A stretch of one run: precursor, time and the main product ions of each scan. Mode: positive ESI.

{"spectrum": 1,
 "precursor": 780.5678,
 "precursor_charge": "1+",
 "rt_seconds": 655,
 "peakList": [[113.0599,4.5],[236.1476,8.0],[237.1512,5.0],[411.2496,3.9],[478.3242,4.4],[497.4088,4.2],[509.5245,4.1],[693.5068,100.0],[706.5366,13.2],[780.5580,35.2]]}

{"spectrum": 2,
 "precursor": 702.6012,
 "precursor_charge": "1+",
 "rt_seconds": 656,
 "peakList": [[101.9281,2.8],[615.5318,100.0],[628.5655,40.4],[702.5999,24.3]]}

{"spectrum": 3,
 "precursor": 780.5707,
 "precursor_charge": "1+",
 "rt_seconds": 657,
 "peakList": [[85.0285,5.3],[97.8583,3.5],[113.0598,8.3],[236.1497,7.5],[363.2470,3.4],[465.2994,4.3],[516.4028,3.3],[693.5060,100.0],[706.5336,16.9],[780.5630,50.2]]}

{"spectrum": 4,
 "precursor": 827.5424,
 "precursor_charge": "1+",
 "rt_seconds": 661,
 "peakList": [[100.0180,2.9],[149.1102,3.3],[435.2194,4.4],[477.2287,15.5],[508.2447,7.2],[535.2327,25.6],[536.2300,4.6],[550.2564,100.0],[551.2626,24.6],[827.5392,15.2]]}

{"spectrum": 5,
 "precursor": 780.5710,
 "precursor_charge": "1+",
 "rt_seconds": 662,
 "peakList": [[113.0597,6.5],[142.1227,3.1],[236.1497,3.0],[363.2536,4.5],[465.2949,5.6],[693.5060,100.0],[693.6282,4.7],[706.5396,17.1],[721.4893,3.3],[780.5659,49.3]]}

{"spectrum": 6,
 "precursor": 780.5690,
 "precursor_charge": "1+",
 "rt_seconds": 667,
 "peakList": [[85.0286,5.6],[113.0597,8.9],[236.1494,8.1],[465.3015,5.9],[506.0408,4.5],[516.3918,5.0],[566.0541,4.8],[693.5056,100.0],[706.5361,15.5],[780.5616,63.5]]}

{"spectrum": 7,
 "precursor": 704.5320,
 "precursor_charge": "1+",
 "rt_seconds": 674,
 "peakList": [[81.0701,4.8],[85.0285,6.5],[113.0597,7.1],[363.2523,6.9],[389.2670,8.5],[617.4737,100.0],[617.5516,38.4],[630.4893,22.1],[630.5807,18.2],[704.5331,60.2]]}

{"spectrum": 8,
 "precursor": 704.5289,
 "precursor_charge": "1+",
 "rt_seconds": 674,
 "peakList": [[91.8637,4.1],[113.0596,6.8],[299.2587,6.1],[335.7173,3.9],[389.2667,5.9],[617.4735,100.0],[617.5515,33.8],[630.5039,19.7],[630.5955,21.4],[704.5328,58.9]]}

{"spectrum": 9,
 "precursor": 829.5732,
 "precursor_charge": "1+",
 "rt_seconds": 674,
 "peakList": [[148.9002,5.7],[159.1072,4.9],[172.1094,4.6],[521.3100,11.0],[549.3406,11.0],[552.2703,30.2],[553.2831,9.5],[556.0981,5.0],[601.0128,5.2],[829.5776,100.0]]}

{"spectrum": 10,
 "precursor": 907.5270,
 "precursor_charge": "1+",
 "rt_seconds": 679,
 "peakList": [[188.8445,6.3],[310.7055,6.2],[387.0653,6.4],[525.2275,6.8],[541.2069,13.8],[553.2210,79.3],[569.2033,100.0],[597.2018,14.0],[628.2147,14.0],[629.2244,47.5]]}

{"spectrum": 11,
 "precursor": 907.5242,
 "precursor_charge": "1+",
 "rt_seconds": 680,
 "peakList": [[212.8151,4.6],[227.2190,4.7],[495.1683,9.0],[553.2195,61.9],[569.2025,100.0],[597.1979,18.9],[628.2191,19.7],[629.2260,36.1],[820.0831,5.7],[907.5374,6.1]]}

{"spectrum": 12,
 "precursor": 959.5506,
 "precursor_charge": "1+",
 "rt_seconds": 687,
 "peakList": [[127.9726,5.1],[201.7777,5.4],[259.8391,5.1],[527.2066,13.5],[533.1760,5.5],[545.2146,44.0],[577.2412,23.5],[621.2318,100.0],[649.2263,27.3],[927.5217,21.6]]}

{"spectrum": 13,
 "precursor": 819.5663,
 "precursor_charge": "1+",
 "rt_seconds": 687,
 "peakList": [[80.9751,3.6],[120.0615,3.4],[334.8192,4.5],[386.3885,3.7],[415.8279,4.0],[521.5946,4.7],[537.3035,15.8],[801.5663,14.3],[819.5682,100.0]]}

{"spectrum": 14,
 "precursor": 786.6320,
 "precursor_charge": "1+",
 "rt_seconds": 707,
 "peakList": [[85.0286,3.7],[113.0595,4.8],[123.0915,2.1],[124.0869,100.0],[395.3161,2.5],[417.2975,9.0],[430.3340,2.3],[699.5532,72.2],[712.5859,14.2],[786.6213,48.3]]}

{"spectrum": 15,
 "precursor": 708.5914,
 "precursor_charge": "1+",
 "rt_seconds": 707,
 "peakList": [[144.1016,15.6],[236.1493,100.0],[428.3364,17.0],[439.2024,14.6],[446.3477,37.9],[472.3635,14.7],[495.2657,32.4],[498.3790,13.0],[551.3300,15.2],[607.3918,14.1]]}

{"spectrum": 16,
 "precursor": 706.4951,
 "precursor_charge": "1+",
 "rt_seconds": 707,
 "peakList": [[236.1512,1.3],[327.0786,9.8],[383.1405,25.6],[439.1429,2.3],[439.2034,49.6],[495.2658,100.0],[551.3281,46.0],[607.3906,44.6],[607.4904,2.2],[663.4540,29.9]]}

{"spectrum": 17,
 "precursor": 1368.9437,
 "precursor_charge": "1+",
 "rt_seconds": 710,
 "peakList": [[188.1714,2.4],[247.9409,2.3],[325.7342,2.3],[327.0783,4.2],[383.1406,23.6],[439.2040,50.1],[495.2663,100.0],[551.3289,51.5],[607.3905,42.6],[663.4539,64.6]]}

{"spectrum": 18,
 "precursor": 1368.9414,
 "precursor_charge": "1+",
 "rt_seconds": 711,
 "peakList": [[89.9929,1.8],[327.0754,2.8],[383.1389,17.2],[439.2031,39.9],[495.2657,100.0],[551.3279,50.9],[607.3907,44.7],[663.4533,66.8],[688.5834,2.0],[834.9315,2.3]]}

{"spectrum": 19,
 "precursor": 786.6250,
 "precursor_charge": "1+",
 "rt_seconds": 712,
 "peakList": [[113.0596,2.5],[123.0919,3.6],[124.0869,100.0],[401.7465,1.8],[417.2972,6.6],[623.0918,1.7],[645.4816,1.9],[699.5528,44.4],[712.5840,8.1],[786.6210,27.3]]}

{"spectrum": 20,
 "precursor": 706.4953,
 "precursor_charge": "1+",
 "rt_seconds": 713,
 "peakList": [[327.0782,10.9],[383.1410,27.1],[439.2033,55.5],[495.2657,100.0],[551.3281,53.5],[607.3907,56.2],[663.4542,35.4]]}

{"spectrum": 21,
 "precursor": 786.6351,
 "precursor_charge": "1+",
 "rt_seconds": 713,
 "peakList": [[113.0598,7.6],[123.0920,4.1],[124.0869,68.8],[142.1210,3.7],[223.1294,3.1],[417.2980,9.7],[451.2677,3.1],[646.3879,3.5],[699.5531,100.0],[712.5821,16.9]]}

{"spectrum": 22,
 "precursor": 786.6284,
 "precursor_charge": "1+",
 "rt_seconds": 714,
 "peakList": [[85.0285,3.9],[113.0595,8.8],[124.0870,46.5],[408.3477,2.7],[417.2973,14.1],[430.3303,3.8],[699.5531,100.0],[712.5823,20.0],[751.9689,3.3],[786.6217,65.2]]}

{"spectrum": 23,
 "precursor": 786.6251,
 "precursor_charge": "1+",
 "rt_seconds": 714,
 "peakList": [[85.0285,4.7],[113.0596,6.7],[124.0868,19.6],[395.3131,3.9],[417.2973,10.3],[430.3271,2.8],[511.0099,2.7],[699.5528,100.0],[712.5829,17.9],[786.6219,63.8]]}

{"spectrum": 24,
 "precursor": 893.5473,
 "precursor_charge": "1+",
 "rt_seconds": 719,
 "peakList": [[481.1880,8.6],[482.1904,14.3],[510.2038,2.9],[538.2316,1.9],[539.2417,100.0],[555.2230,3.6],[583.2202,2.0],[614.2380,14.8],[615.2412,40.9],[893.5532,7.9]]}

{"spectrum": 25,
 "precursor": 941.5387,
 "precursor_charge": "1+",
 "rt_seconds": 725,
 "peakList": [[499.2052,5.3],[527.2049,100.0],[559.2309,21.6],[581.2396,33.0],[603.2226,4.4],[631.2151,8.9],[663.2440,6.0],[859.5364,5.9],[881.5185,14.6],[941.5369,9.2]]}

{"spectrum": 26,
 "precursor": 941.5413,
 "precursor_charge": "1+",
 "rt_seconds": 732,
 "peakList": [[499.2080,9.4],[527.2050,100.0],[528.2144,8.2],[559.2313,24.5],[581.2416,41.1],[603.2332,18.4],[604.2355,14.2],[631.2262,9.2],[881.5171,18.8],[941.5387,31.7]]}

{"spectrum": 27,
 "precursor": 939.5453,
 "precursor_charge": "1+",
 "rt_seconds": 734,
 "peakList": [[513.1747,9.0],[514.1766,13.9],[525.2137,20.8],[526.2145,32.1],[555.1866,11.4],[556.1863,17.1],[574.2367,9.2],[601.2299,59.4],[602.2321,100.0],[629.2272,39.6]]}

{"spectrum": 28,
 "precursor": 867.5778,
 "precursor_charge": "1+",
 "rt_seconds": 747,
 "peakList": [[463.2461,4.5],[507.2761,17.1],[521.2909,12.5],[523.3105,8.7],[549.3233,9.3],[551.3001,28.8],[577.3167,48.3],[594.3208,40.6],[595.3281,100.0],[867.5774,96.5]]}

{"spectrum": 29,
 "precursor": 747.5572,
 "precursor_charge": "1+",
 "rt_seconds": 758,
 "peakList": [[116.0708,10.7],[174.9191,2.2],[271.7799,2.0],[406.3314,16.7],[465.3194,4.3],[747.5592,100.0]]}

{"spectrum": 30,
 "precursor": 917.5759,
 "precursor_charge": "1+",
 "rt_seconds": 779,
 "peakList": [[521.2181,19.1],[537.2520,5.7],[551.2694,7.0],[579.2593,100.0],[581.2399,10.1],[607.2537,12.7],[638.2725,17.2],[639.2827,88.8],[673.9023,6.2],[917.5704,36.6]]}

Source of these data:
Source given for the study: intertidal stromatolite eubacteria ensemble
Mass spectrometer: Q Exactive
Preparation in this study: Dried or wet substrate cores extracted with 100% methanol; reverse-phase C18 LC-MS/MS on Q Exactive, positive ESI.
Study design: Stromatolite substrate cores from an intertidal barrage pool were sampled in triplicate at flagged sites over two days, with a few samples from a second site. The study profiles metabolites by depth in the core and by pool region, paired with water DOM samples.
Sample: time: day 1; extract: methanol (100%); method: C18 reverse phase, positive ESI, Q Exactive; setting: Lower of pool; material: stromatolite substrate core; core depth: middle
Data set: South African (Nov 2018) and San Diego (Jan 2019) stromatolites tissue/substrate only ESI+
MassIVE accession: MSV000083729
